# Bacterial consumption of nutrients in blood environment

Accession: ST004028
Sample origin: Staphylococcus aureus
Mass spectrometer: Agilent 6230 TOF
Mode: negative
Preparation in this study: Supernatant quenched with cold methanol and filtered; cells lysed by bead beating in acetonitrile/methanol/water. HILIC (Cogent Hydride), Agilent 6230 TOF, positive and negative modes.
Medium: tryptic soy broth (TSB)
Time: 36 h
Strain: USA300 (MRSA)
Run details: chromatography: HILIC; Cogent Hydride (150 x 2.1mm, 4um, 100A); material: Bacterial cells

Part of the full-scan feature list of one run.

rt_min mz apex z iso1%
11.56 715.379 8.8e3 - -
11.56 199.069 7.9e3 - -
11.57 230.074 4.4e4 - -
11.57 177.086 2.2e4 - -
11.57 498.181 2.1e4 - -
11.57 499.172 1.5e4 - -
11.57 471.216 1.1e4 - -
11.57 725.389 8.4e3 - -
11.57 648.329 6.8e3 - -
11.57 560.307 6.4e3 - -
11.59 832.423 3.6e4 1 47
11.59 956.540 3.1e4 1 58
11.59 119.946 2.3e4 - -
11.59 167.058 2.0e4 - -
11.59 486.262 1.9e4 - -
11.59 415.183 1.8e4 - -
11.59 120.038 1.3e4 - -
11.59 492.258 1.2e4 - -
11.59 443.262 1.1e4 - -
11.59 566.292 9.3e3 - -
11.59 121.943 8.4e3 - -
11.59 511.129 7.5e3 - -
11.59 169.055 6.6e3 - -
11.59 222.050 6.0e3 - -
11.61 337.163 3.8e4 - -
11.61 213.084 3.3e4 - -
11.61 293.137 2.9e4 1 18
11.61 517.277 2.7e4 1 39
11.61 346.195 2.4e4 - -
11.61 402.234 2.3e4 1 23
11.61 683.401 2.2e4 - -
11.61 201.123 2.0e4 - -
11.61 522.274 1.7e4 - -
11.61 474.240 1.5e4 - -
11.61 129.975 1.4e4 - -
11.61 411.199 1.3e4 - -
11.61 618.328 1.1e4 - -
11.61 514.275 1.1e4 - -
11.61 496.249 1.1e4 - -
11.61 596.370 9.5e3 - -
11.61 393.179 8.6e3 - -
11.61 255.108 7.3e3 - -
11.61 670.385 7.1e3 - -
11.61 792.491 7.0e3 - -
11.61 653.390 7.0e3 - -
11.61 565.234 6.7e3 - -
11.61 86.987 6.3e3 - -
11.61 690.315 6.3e3 - -
11.61 585.277 6.0e3 - -
11.61 700.333 5.9e3 - -
11.62 507.262 3.1e4 - -
11.62 460.227 1.5e4 - -
11.62 339.160 1.3e4 - -
11.62 539.276 1.2e4 - -
11.62 316.947 1.0e4 - -
11.62 459.252 1.0e4 - -
11.62 269.089 9.8e3 - -
11.62 319.064 8.9e3 - -
11.62 1037.997 7.1e3 - -
11.62 462.235 6.9e3 - -
11.62 536.270 6.7e3 - -
11.62 576.297 6.6e3 - -
11.62 702.382 6.0e3 - -
11.62 417.050 5.8e3 - -
11.64 190.038 4.0e4 - -
11.64 546.264 3.6e4 - -
11.64 392.160 3.1e4 - -
11.64 775.327 2.9e4 1 45
11.64 808.398 2.4e4 1 46
11.64 477.254 1.9e4 - -
11.64 457.277 1.9e4 - -
11.64 438.210 1.9e4 - -
11.64 1134.651 1.8e4 1 73
11.64 508.257 1.6e4 - -
11.64 192.035 1.5e4 - -
11.64 612.334 1.3e4 - -
11.64 493.253 1.2e4 1 47
11.64 705.315 1.1e4 - -
11.64 1156.634 1.1e4 1 64
11.64 329.115 1.1e4 - -
11.64 598.350 1.1e4 - -
11.64 456.277 1.1e4 - -
11.64 238.931 1.1e4 - -
11.64 210.963 9.6e3 - -
11.64 468.222 9.2e3 - -
11.64 630.333 8.1e3 - -
11.64 217.118 8.0e3 - -
11.64 463.238 7.4e3 - -
11.64 673.350 7.2e3 - -
11.64 569.267 7.1e3 - -
11.64 532.250 6.0e3 - -
11.64 161.091 6.0e3 - -
11.66 284.119 3.4e4 - -
11.66 484.242 2.6e4 1 36
11.66 417.165 2.2e4 - -
11.66 382.186 1.6e4 - -
11.66 672.336 1.5e4 - -
11.66 475.237 1.4e4 - -
11.66 535.248 1.3e4 - -
11.66 90.128 9.2e3 - -
11.66 306.919 9.0e3 - -
11.66 217.056 8.9e3 - -
11.66 441.055 8.7e3 - -
11.66 419.164 8.5e3 - -
11.66 314.132 8.3e3 - -
11.66 569.277 7.7e3 - -
11.66 541.321 7.1e3 - -
11.66 583.310 7.0e3 - -
11.66 304.103 6.3e3 - -
11.66 599.340 6.1e3 - -
11.66 694.325 6.0e3 - -
11.66 579.294 5.8e3 - -
11.67 1158.093 3.3e4 1 34
11.67 360.139 2.7e4 - -
11.67 372.223 2.0e4 - -
11.67 478.244 1.5e4 - -
11.67 509.247 1.3e4 1 41
11.67 245.023 1.2e4 - -
11.67 225.096 1.2e4 - -
11.67 552.278 9.7e3 - -
11.67 577.304 8.7e3 - -
11.67 616.314 8.3e3 - -
11.67 472.219 8.1e3 - -
11.67 841.364 7.2e3 - -
11.67 285.118 6.4e3 - -
11.67 619.302 6.4e3 - -
11.67 403.156 6.2e3 - -
11.67 580.333 6.2e3 - -
11.67 495.213 6.0e3 - -
11.69 448.232 3.6e4 1 28
11.69 650.352 2.9e4 1 39
11.69 375.138 2.6e4 - -
11.69 600.321 2.2e4 1 39
11.69 588.330 1.9e4 - -
11.69 473.269 1.8e4 - -
11.69 388.216 1.5e4 - -
11.69 394.184 1.3e4 - -
11.69 216.134 1.2e4 - -
11.69 422.209 1.1e4 - -
11.69 469.209 9.9e3 - -
11.69 503.272 9.8e3 - -
11.69 553.269 9.7e3 - -
11.69 142.981 9.7e3 - -
11.69 218.961 9.5e3 - -
11.69 497.301 9.5e3 - -
11.69 429.236 8.8e3 - -
11.69 363.035 8.7e3 - -
11.69 589.326 8.2e3 - -
11.69 341.217 8.1e3 - -
11.69 358.206 7.9e3 - -
11.69 439.201 7.6e3 - -
11.69 317.178 7.6e3 - -
11.69 469.268 7.2e3 - -
11.69 395.194 7.1e3 - -
11.69 649.335 6.7e3 - -
11.69 349.061 6.6e3 - -
11.69 431.183 6.5e3 - -
11.69 505.188 6.5e3 - -
11.69 431.025 6.4e3 - -
11.69 617.325 6.1e3 - -
11.71 353.160 1.4e4 - -
11.71 666.297 1.0e4 - -
11.71 357.136 1.0e4 - -
11.71 350.181 9.1e3 - -
11.71 533.271 6.2e3 - -
11.72 366.136 1.5e4 - -
11.72 513.301 1.5e4 - -
11.72 529.210 1.1e4 - -
11.72 252.113 7.6e3 - -
11.72 499.177 7.4e3 - -
11.72 182.986 5.8e3 - -
11.74 502.189 3.6e4 - -
11.74 704.309 3.3e4 - -
11.74 408.201 3.3e4 1 27
11.74 512.217 3.2e4 1 31
11.74 268.101 2.5e4 - -
11.74 232.129 2.4e4 - -
11.74 752.386 1.5e4 - -
11.74 504.190 1.5e4 - -
11.74 911.445 1.3e4 1 53
11.74 567.234 1.2e4 1 34
11.74 136.985 9.7e3 - -
11.74 648.335 8.2e3 - -
11.74 479.237 7.9e3 - -
11.74 437.191 6.8e3 - -
11.74 609.771 6.7e3 - -
11.74 377.192 6.7e3 - -
11.74 706.312 6.5e3 - -
11.74 774.368 6.3e3 - -
11.74 514.298 6.2e3 - -
11.74 288.124 6.0e3 - -
11.76 889.463 1.7e4 1 54
11.76 636.405 1.4e4 1 46
11.76 503.199 1.1e4 - -
11.76 570.177 1.1e4 - -
11.76 1035.812 7.4e3 - -
11.76 638.162 7.4e3 - -
11.76 648.193 6.7e3 - -
11.77 654.364 3.9e4 1 47
11.77 248.039 9.0e3 - -
11.77 270.104 8.5e3 - -
11.77 679.410 8.0e3 - -
11.77 355.155 6.0e3 - -
11.79 531.260 4.5e4 1 37
11.79 112.039 3.1e4 - -
11.79 424.197 2.2e4 1 27
11.79 606.284 1.3e4 1 47
11.79 57.976 1.2e4 - -
11.79 411.055 1.2e4 - -
11.79 542.218 9.0e3 - -
11.79 464.207 8.9e3 - -
11.79 357.128 8.1e3 - -
11.79 465.220 6.9e3 - -
11.79 634.317 6.6e3 - -
11.79 669.386 6.2e3 - -
11.79 801.363 6.2e3 - -
11.81 383.171 1.8e4 - -
11.81 210.966 1.7e4 - -
11.81 431.177 8.0e3 - -
11.81 413.178 7.9e3 - -
11.81 428.229 6.7e3 - -
11.81 385.162 6.5e3 - -
11.81 518.260 6.0e3 - -
11.82 370.147 2.3e4 1 38
11.82 286.949 1.8e4 - -
11.82 629.259 1.5e4 - -
11.82 280.961 1.2e4 - -
11.82 753.364 9.9e3 1 58
11.82 399.166 9.6e3 - -
11.82 495.236 5.8e3 - -
11.84 202.118 4.9e4 1 11
11.84 316.111 2.1e4 - -
11.84 240.092 2.0e4 - -
11.84 339.144 1.8e4 - -
11.84 136.862 1.6e4 - -
11.84 378.187 1.4e4 - -
11.84 440.213 1.2e4 - -
11.84 551.252 1.0e4 - -
11.84 282.959 1.0e4 - -
11.84 716.323 9.9e3 2 62
11.84 323.147 9.7e3 - -
11.84 367.109 8.3e3 - -
11.84 338.095 8.2e3 - -
11.84 547.255 8.0e3 - -
11.84 793.262 7.9e3 - -
11.84 335.068 6.9e3 - -
11.84 341.140 6.8e3 - -
11.84 1086.465 6.7e3 1 66
11.84 379.186 6.0e3 - -
11.86 365.109 2.4e4 - -
11.86 749.295 1.9e4 1 42
11.86 172.941 1.7e4 - -
11.86 369.153 1.4e4 - -
11.86 1042.505 1.3e4 1 58
11.86 771.277 1.1e4 1 44
11.86 278.964 1.1e4 - -
11.86 1064.485 9.3e3 1 59
11.86 1021.623 8.3e3 - -
11.87 850.343 8.1e3 1 48
11.87 616.296 7.7e3 - -
11.87 727.315 6.9e3 2 59
11.87 443.015 6.8e3 - -
11.89 134.890 3.4e4 1 11
11.89 402.199 1.4e4 - -
11.89 445.012 6.5e3 - -
11.91 144.922 3.9e4 1 16
11.91 132.923 2.3e4 - -
11.92 778.481 9.4e3 1 53
11.92 484.187 6.3e3 - -
11.92 357.038 6.1e3 - -
11.94 237.983 4.9e4 - -
11.94 278.126 8.3e3 - -
11.94 913.459 6.0e3 - -
11.96 248.850 1.6e4 - -
11.96 164.945 1.4e4 - -
11.96 278.128 7.3e3 - -
11.96 677.273 6.7e3 - -
11.96 475.194 6.5e3 - -
11.96 242.149 6.1e3 - -
11.97 173.830 3.9e4 - -
11.97 178.863 2.8e4 - -
11.97 246.852 1.4e4 - -
11.97 250.847 1.3e4 - -
11.97 175.827 1.3e4 - -
11.97 178.824 8.5e3 - -
11.97 138.867 7.4e3 - -
11.99 134.869 4.9e4 - -
11.99 180.861 3.2e4 1 11
11.99 136.868 2.0e4 - -
11.99 163.895 1.3e4 - -
11.99 184.857 8.9e3 - -
11.99 148.949 7.9e3 - -
11.99 388.186 6.2e3 - -
12.01 760.398 2.1e4 1 50
12.02 551.280 1.2e4 - -
12.02 541.252 1.2e4 - -
12.02 858.387 9.3e3 1 49
12.02 173.925 7.7e3 - -
12.02 721.389 6.3e3 1 52
12.04 800.429 1.7e4 - -
12.04 519.268 1.6e4 1 32
12.06 158.845 3.8e4 - -
12.06 238.857 2.0e4 - -
12.06 240.854 1.1e4 - -
12.06 126.880 1.1e4 - -
12.06 190.926 6.1e3 - -
12.07 174.955 3.3e4 - -
12.07 384.224 3.3e4 1 26
12.07 166.832 2.0e4 - -
12.07 420.200 2.0e4 - -
12.07 442.183 8.8e3 - -
12.07 128.878 7.3e3 - -
12.07 187.860 6.6e3 - -
12.07 166.924 6.1e3 - -
12.09 164.931 1.8e4 - -
12.09 242.942 9.1e3 - -
12.09 422.198 7.5e3 - -
12.09 232.920 7.4e3 - -
12.11 523.323 4.0e4 1 32
12.11 801.429 8.7e3 - -
12.11 591.309 7.3e3 - -
12.11 378.917 6.3e3 - -
12.12 995.494 2.1e4 1 59
12.12 559.300 1.9e4 1 36
12.12 581.278 1.1e4 1 32
12.12 748.312 1.0e4 1 38
12.12 647.334 8.8e3 1 40
12.14 498.213 8.0e3 - -
12.14 836.410 7.7e3 - -
12.14 165.835 6.3e3 - -
12.14 637.313 6.3e3 - -
12.16 849.356 7.9e3 1 54
12.16 1037.997 7.2e3 - -
12.16 427.179 6.3e3 - -
12.16 302.135 5.9e3 - -
12.17 349.163 2.1e4 1 24
12.17 313.187 1.0e4 - -
12.17 583.273 7.4e3 - -
12.17 421.202 6.8e3 - -
12.19 502.226 8.9e3 1 35
12.19 498.206 6.4e3 - -
12.21 365.109 6.6e3 - -
12.22 527.236 1.4e4 1 31
12.22 537.264 7.8e3 1 40
12.24 740.332 2.7e4 1 42
12.24 251.113 1.3e4 1 22
12.24 707.371 6.6e3 - -
12.24 505.252 6.0e3 - -
12.25 798.293 9.9e3 1 44
12.27 693.331 1.2e4 1 39
12.27 631.329 7.4e3 - -
12.27 396.165 7.2e3 - -
12.29 557.304 2.5e4 1 29
12.29 546.278 1.3e4 1 30
12.29 829.386 7.8e3 - -
12.29 111.864 7.8e3 - -
12.30 522.244 8.3e3 1 36
12.30 475.201 6.6e3 - -
12.30 593.283 5.8e3 1 50
12.32 134.890 3.4e4 1 12
12.32 486.267 2.7e4 1 27
12.34 762.348 8.4e3 - -
12.35 735.295 2.9e4 1 37
12.35 543.287 1.9e4 1 38
12.35 136.862 1.5e4 - -
12.35 745.324 1.2e4 1 45
12.35 915.434 8.9e3 1 49
12.35 483.199 7.9e3 1 36
12.35 793.256 7.8e3 1 39
12.35 155.865 7.3e3 - -
12.35 524.231 6.8e3 - -
12.35 775.304 6.6e3 1 54
12.35 797.278 6.2e3 - -
12.35 803.282 5.9e3 - -
12.37 937.415 7.7e3 1 50
12.39 155.011 2.5e4 - -
12.39 309.086 2.4e4 1 18
12.39 255.821 1.7e4 1 12
12.39 205.839 7.5e3 - -
12.40 81.978 2.5e4 - -
12.40 387.103 1.6e4 - -
12.40 197.807 9.2e3 - -
12.40 153.867 9.0e3 - -
12.40 259.815 7.1e3 - -
12.42 134.865 4.0e4 - -
12.42 132.867 3.7e4 - -
12.42 1080.604 1.6e4 1 55
12.44 195.810 7.7e3 - -
12.44 182.030 7.6e3 - -
12.45 207.836 7.0e3 - -
12.50 327.141 4.6e4 1 19
12.50 310.150 1.7e4 1 25
12.50 826.403 8.7e3 1 64
12.50 264.144 7.8e3 - -
12.50 222.897 6.0e3 - -
12.52 502.244 3.6e4 1 33
12.52 521.252 8.9e3 - -
12.52 429.165 6.6e3 - -
12.52 236.967 6.3e3 - -
12.54 630.345 3.4e4 1 34
